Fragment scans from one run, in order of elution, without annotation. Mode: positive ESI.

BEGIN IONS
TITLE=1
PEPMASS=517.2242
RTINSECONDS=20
129.102 9
130.049 5
158.081 38
159.085 3
175.108 100
176.111 11
END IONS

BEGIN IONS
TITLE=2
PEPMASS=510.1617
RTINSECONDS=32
120.081 100
121.084 8
139.038 6
153.019 28
154.021 5
166.086 87
195.090 7
END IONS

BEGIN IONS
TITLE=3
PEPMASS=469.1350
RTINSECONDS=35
139.039 100
140.043 9
151.038 6
163.037 12
181.051 11
205.051 4
307.078 6
END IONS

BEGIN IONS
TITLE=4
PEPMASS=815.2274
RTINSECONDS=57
127.038 13
139.039 17
188.071 100
205.097 49
275.055 16
287.055 26
305.063 26
307.079 12
425.085 19
443.098 26
END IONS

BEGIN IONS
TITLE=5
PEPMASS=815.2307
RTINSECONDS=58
188.070 100
205.097 57
275.051 13
287.056 30
305.064 31
307.079 25
317.068 13
425.087 17
443.096 31
611.132 11
END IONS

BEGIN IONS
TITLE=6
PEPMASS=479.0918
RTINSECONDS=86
139.039 100
140.043 12
225.008 7
243.016 13
261.028 11
335.055 6
345.030 7
363.041 19
381.049 15
393.051 6
END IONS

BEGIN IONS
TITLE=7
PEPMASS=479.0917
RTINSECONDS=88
139.039 100
140.044 9
181.050 6
225.010 6
243.020 12
261.029 10
335.059 5
345.027 9
363.037 23
381.052 17
END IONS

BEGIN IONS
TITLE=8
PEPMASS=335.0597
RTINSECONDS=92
119.049 17
139.039 52
140.043 5
147.045 100
163.041 5
165.054 9
195.063 5
228.981 7
243.020 6
END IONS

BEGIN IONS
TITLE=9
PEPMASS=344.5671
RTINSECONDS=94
119.051 6
139.039 100
147.044 10
213.007 8
215.025 11
225.005 11
231.015 9
243.017 13
255.018 7
261.028 19
END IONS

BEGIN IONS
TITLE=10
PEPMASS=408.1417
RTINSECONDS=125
144.037 10
166.046 13
175.048 10
204.063 18
217.070 83
232.072 77
235.080 23
241.077 100
287.067 11
320.107 37
END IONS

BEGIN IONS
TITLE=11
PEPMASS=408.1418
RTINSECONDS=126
153.043 10
166.045 14
204.062 19
217.069 89
223.067 11
232.072 85
235.079 21
241.077 100
287.066 12
320.106 28
END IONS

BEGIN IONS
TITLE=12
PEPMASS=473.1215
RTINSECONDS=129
84.960 32
102.972 11
147.044 5
195.088 11
279.040 14
297.051 50
298.054 8
315.016 4
315.060 100
316.063 11
END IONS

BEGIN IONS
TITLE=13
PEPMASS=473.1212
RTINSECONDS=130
84.960 35
102.970 13
163.039 5
195.088 20
279.038 20
287.066 5
297.051 73
298.057 10
315.062 100
316.061 14
END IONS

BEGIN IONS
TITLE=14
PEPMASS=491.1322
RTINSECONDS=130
163.039 25
195.088 89
251.023 24
267.018 15
269.033 100
270.037 11
273.026 7
295.008 6
313.023 35
353.079 8
END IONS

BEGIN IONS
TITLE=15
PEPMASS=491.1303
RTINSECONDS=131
163.038 22
195.087 62
196.089 8
251.024 18
267.020 11
269.033 100
270.035 13
295.009 6
313.023 30
353.072 7
END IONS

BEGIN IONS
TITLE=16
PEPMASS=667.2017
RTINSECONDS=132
84.961 5
195.087 5
279.038 13
297.050 59
298.052 7
315.061 100
316.064 13
473.123 6
491.128 3
622.030 12
END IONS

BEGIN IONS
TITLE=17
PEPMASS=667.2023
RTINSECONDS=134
84.960 6
195.087 9
279.042 13
297.051 59
298.054 7
315.061 100
316.064 14
473.119 6
622.033 16
623.031 3
END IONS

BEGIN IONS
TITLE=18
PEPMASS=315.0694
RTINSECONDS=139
125.025 5
127.042 9
143.037 12
149.058 14
153.019 100
154.025 7
END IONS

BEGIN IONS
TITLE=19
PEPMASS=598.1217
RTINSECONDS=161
127.038 29
139.040 57
247.060 38
257.044 39
275.057 45
311.052 37
409.092 41
431.074 32
449.085 100
483.055 46
END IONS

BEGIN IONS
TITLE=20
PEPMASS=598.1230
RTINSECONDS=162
139.038 71
247.058 39
257.045 46
289.069 32
311.057 46
313.064 28
409.092 60
431.075 44
449.085 100
483.061 31
END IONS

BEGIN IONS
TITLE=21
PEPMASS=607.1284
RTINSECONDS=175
139.038 12
153.016 17
165.018 51
179.033 22
183.029 14
221.044 61
233.044 55
251.055 42
269.065 100
270.068 19
END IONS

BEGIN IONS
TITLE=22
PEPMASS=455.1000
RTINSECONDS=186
139.039 100
140.042 8
163.039 8
197.012 10
209.011 8
227.022 12
233.044 9
245.032 7
347.044 19
365.054 18
END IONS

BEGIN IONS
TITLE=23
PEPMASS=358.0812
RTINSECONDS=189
119.050 14
143.004 4
147.044 100
148.050 9
185.010 5
189.004 7
197.045 4
215.053 10
239.026 6
257.032 12
END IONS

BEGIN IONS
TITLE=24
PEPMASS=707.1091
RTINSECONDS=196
139.039 100
151.038 12
153.018 13
163.039 15
289.071 75
290.076 12
345.029 21
363.036 28
515.050 18
685.069 17
END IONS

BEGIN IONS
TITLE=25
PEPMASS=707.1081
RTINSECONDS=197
139.039 100
205.053 11
289.069 67
290.075 14
345.027 22
363.039 23
497.043 12
515.051 18
533.059 12
685.070 13
END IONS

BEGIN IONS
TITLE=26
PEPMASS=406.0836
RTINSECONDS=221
192.047 4
201.005 8
219.019 12
237.029 17
261.029 4
303.049 100
304.055 14
377.020 13
395.029 16
396.027 4
END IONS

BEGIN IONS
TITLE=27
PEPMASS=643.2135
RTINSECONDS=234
123.045 69
149.060 41
153.019 22
158.081 31
165.054 100
175.108 92
177.055 51
317.101 89
318.107 24
469.114 43
END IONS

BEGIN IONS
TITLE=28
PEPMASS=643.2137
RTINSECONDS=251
123.044 78
149.060 70
158.081 33
165.055 100
166.059 11
175.108 93
177.055 44
299.091 20
317.102 60
469.114 21
END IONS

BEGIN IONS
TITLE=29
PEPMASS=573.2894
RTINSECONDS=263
137.059 4
139.039 4
189.096 4
207.103 5
219.101 10
269.077 3
279.101 4
333.064 3
571.279 7
573.290 100
END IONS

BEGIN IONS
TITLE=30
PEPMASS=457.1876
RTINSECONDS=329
139.039 100
140.041 11
151.041 10
153.018 5
END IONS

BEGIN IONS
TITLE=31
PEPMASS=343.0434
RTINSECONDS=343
285.040 26
310.005 10
312.026 16
313.004 27
313.032 49
314.041 9
327.014 11
328.021 76
329.026 19
343.045 100
END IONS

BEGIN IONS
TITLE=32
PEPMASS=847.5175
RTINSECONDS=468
184.075 8
275.201 5
313.277 4
365.228 3
367.249 4
432.245 3
519.292 7
569.289 6
845.502 42
847.518 100
END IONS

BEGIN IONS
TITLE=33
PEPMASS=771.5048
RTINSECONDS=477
184.074 11
501.361 9
517.399 6
535.413 6
540.385 5
607.440 5
609.449 100
610.454 51
612.463 5
771.504 36
END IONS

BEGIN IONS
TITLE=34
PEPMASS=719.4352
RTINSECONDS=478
184.077 2
239.231 2
313.276 3
335.259 2
441.210 11
519.293 13
520.297 4
539.284 2
719.432 100
END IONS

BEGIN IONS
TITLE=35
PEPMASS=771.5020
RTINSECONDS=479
184.073 13
517.415 5
591.439 6
592.446 5
609.453 100
610.457 50
611.461 14
612.468 3
753.495 4
771.502 28
END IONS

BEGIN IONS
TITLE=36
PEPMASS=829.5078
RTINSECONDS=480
184.074 24
535.288 13
536.295 4
827.486 2
827.525 2
829.506 100
END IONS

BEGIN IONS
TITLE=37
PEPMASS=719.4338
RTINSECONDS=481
239.243 5
313.274 11
441.210 18
519.290 4
577.514 3
619.465 4
717.450 4
719.433 100
END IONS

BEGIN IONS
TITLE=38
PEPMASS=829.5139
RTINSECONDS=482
184.074 59
185.077 3
535.291 9
827.486 4
829.506 100
END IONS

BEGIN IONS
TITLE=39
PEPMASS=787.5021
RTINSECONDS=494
184.073 100
255.174 9
273.184 53
274.186 11
335.258 33
336.261 12
347.222 33
607.438 26
608.440 13
625.442 11
END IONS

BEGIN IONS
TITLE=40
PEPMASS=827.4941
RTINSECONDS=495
184.074 33
313.273 4
331.187 3
347.221 3
349.234 3
519.299 6
549.270 8
827.490 100
END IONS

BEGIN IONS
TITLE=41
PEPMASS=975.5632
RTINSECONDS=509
259.208 1
336.262 2
487.270 1
612.477 3
613.473 2
681.349 3
682.351 1
697.339 3
698.338 1
975.564 100
END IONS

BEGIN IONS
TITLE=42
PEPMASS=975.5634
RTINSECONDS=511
335.255 3
612.470 3
681.339 3
682.344 2
697.341 2
813.502 2
973.549 2
975.563 100
END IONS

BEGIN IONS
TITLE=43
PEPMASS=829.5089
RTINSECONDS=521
184.073 6
239.238 4
313.272 5
333.201 3
519.294 8
520.297 3
551.284 3
573.489 75
574.492 26
829.506 100
END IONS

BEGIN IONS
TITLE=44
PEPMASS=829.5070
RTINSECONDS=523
184.074 9
239.238 4
261.220 4
313.276 3
335.259 2
519.292 7
551.283 4
573.487 72
574.492 21
829.508 100
END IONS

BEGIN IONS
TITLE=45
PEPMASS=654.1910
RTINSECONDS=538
195.085 8
494.154 12
495.160 9
496.148 7
522.144 7
594.169 100
595.169 35
596.166 51
597.173 18
654.192 7
END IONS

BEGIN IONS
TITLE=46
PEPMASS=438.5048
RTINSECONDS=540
242.285 4
438.505 100
END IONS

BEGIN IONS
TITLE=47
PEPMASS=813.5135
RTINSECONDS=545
184.074 88
185.077 5
519.294 9
520.296 2
535.291 5
813.514 100
END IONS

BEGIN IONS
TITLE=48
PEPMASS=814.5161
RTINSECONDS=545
184.073 100
185.078 6
519.293 12
520.296 3
535.289 8
536.290 3
814.516 71
END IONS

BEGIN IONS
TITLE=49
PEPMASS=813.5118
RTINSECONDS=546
184.073 74
185.076 5
519.294 6
520.300 2
535.287 8
536.292 2
813.512 100
END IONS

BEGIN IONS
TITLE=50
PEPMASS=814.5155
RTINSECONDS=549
184.073 100
185.076 4
519.295 3
535.289 5
814.516 27
END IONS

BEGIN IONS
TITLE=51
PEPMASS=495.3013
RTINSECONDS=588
492.559 5
495.300 100
END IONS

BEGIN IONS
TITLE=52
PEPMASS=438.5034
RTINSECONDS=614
184.075 3
438.505 100
END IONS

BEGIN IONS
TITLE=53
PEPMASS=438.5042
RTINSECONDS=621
184.069 5
438.503 100
END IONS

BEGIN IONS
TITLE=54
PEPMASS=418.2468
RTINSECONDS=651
138.067 4
150.070 16
151.075 100
152.083 8
177.092 12
191.106 19
192.113 6
205.125 5
336.329 4
416.368 27
END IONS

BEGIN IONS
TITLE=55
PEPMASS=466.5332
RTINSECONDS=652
464.513 5
466.535 100
END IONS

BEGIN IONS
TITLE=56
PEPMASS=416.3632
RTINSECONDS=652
150.070 15
151.076 100
152.080 28
177.093 12
191.106 20
205.126 10
413.325 5
416.369 25
END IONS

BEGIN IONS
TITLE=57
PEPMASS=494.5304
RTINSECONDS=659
242.249 7
270.274 3
318.783 3
426.802 4
492.553 4
494.532 100
END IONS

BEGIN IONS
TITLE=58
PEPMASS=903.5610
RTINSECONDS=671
537.248 10
538.256 24
565.246 21
607.255 10
624.258 10
625.266 62
626.269 31
627.270 9
885.553 17
903.563 100
END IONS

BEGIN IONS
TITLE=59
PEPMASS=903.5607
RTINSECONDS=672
503.247 12
537.255 12
538.257 29
565.247 26
607.254 14
624.259 12
625.266 85
626.269 33
885.554 21
903.562 100
END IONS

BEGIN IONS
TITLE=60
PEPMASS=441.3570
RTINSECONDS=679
438.509 12
439.511 5
441.357 100
END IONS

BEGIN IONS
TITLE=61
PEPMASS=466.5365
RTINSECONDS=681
242.286 3
466.536 100
END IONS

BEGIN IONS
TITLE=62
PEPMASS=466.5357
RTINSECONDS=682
466.534 100
END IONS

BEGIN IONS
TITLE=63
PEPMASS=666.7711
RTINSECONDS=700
417.248 9
475.289 6
549.490 10
573.490 10
666.772 100
END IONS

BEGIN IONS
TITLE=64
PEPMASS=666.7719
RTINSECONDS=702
666.768 91
667.105 100
END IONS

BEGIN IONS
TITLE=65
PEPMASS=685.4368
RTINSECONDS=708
685.192 1
685.436 100
END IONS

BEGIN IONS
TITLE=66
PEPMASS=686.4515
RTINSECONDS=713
452.297 4
575.499 4
671.121 8
671.441 7
683.436 5
686.452 100
END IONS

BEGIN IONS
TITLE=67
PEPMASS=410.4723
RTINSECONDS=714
410.473 100
END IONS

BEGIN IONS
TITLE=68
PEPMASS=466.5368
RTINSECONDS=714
158.965 4
466.535 100
END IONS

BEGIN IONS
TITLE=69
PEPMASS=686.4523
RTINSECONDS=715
533.328 5
539.353 5
575.505 5
671.125 5
671.450 5
683.447 5
686.453 100
END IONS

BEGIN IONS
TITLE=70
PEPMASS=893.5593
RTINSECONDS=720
539.242 100
540.245 32
541.247 8
583.230 4
610.273 2
614.251 4
615.259 29
616.263 11
617.263 4
893.557 44
END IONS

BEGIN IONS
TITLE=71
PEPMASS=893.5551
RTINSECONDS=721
539.243 100
540.246 38
541.247 7
542.229 2
583.233 3
614.250 5
615.258 30
616.259 12
617.265 3
893.553 45
END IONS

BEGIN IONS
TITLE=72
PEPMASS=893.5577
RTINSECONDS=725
539.243 100
540.247 38
541.249 6
583.233 4
614.253 3
615.258 30
616.262 11
893.556 39
END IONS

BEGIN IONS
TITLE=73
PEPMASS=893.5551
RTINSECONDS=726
539.242 100
540.245 37
541.250 7
583.230 4
614.252 5
615.259 27
616.261 11
617.262 2
893.555 39
END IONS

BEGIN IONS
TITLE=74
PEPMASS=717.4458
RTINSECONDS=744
124.937 5
142.947 5
437.205 14
459.191 6
461.203 24
462.205 5
599.500 7
601.522 5
715.432 21
717.443 100
END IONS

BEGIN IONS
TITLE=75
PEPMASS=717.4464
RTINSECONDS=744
124.937 8
142.949 8
437.208 15
461.204 32
462.207 6
599.505 9
601.513 6
619.455 3
715.422 16
717.443 100
END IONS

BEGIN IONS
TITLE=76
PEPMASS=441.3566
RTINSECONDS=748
135.003 4
438.506 50
439.510 28
441.355 100
END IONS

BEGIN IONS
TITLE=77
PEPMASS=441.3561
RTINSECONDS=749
438.504 59
439.509 26
441.359 100
END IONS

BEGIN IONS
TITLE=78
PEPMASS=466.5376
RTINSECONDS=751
135.002 3
466.535 100
END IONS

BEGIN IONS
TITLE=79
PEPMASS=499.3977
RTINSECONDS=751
106.065 26
365.103 4
496.574 18
499.398 100
END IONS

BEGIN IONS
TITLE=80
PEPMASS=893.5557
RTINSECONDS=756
538.235 3
539.243 100
540.244 36
541.251 8
583.234 6
614.255 7
615.257 52
616.262 19
617.273 6
893.555 80
END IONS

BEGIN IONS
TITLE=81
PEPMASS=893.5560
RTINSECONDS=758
539.242 100
540.246 38
541.248 9
583.233 7
584.238 3
614.247 5
615.259 63
616.264 24
617.266 5
893.557 85
END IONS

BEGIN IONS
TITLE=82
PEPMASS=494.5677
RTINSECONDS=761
242.285 3
494.568 100
END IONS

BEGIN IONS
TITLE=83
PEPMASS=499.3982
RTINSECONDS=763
496.578 8
499.399 100
END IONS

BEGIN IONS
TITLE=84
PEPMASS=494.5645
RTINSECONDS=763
492.545 4
494.566 100
END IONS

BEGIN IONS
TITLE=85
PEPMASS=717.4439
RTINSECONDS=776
120.965 5
437.207 19
461.203 32
599.498 6
619.474 5
620.481 6
621.484 7
623.505 4
715.431 15
717.444 100
END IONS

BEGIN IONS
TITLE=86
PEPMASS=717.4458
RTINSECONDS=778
124.936 5
437.208 12
461.208 27
597.479 5
598.490 4
599.498 5
601.515 7
619.466 8
715.429 15
717.447 100
END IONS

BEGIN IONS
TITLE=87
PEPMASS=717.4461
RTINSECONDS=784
142.947 5
437.205 19
438.205 6
461.205 32
462.207 6
573.489 10
619.471 8
621.485 6
715.431 13
717.445 100
END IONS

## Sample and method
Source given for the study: food metagenome
Acquired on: maXis
Study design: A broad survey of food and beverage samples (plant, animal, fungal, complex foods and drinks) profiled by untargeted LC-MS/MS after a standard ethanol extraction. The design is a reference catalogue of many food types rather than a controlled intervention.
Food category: food_source_plant
Setting: solid material, frozen
Extract: ethanol-water (19:1)
Material: Tea_leaf_green
Method: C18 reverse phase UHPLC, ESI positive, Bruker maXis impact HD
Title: GFOP - Food - Beverage - Data set 1
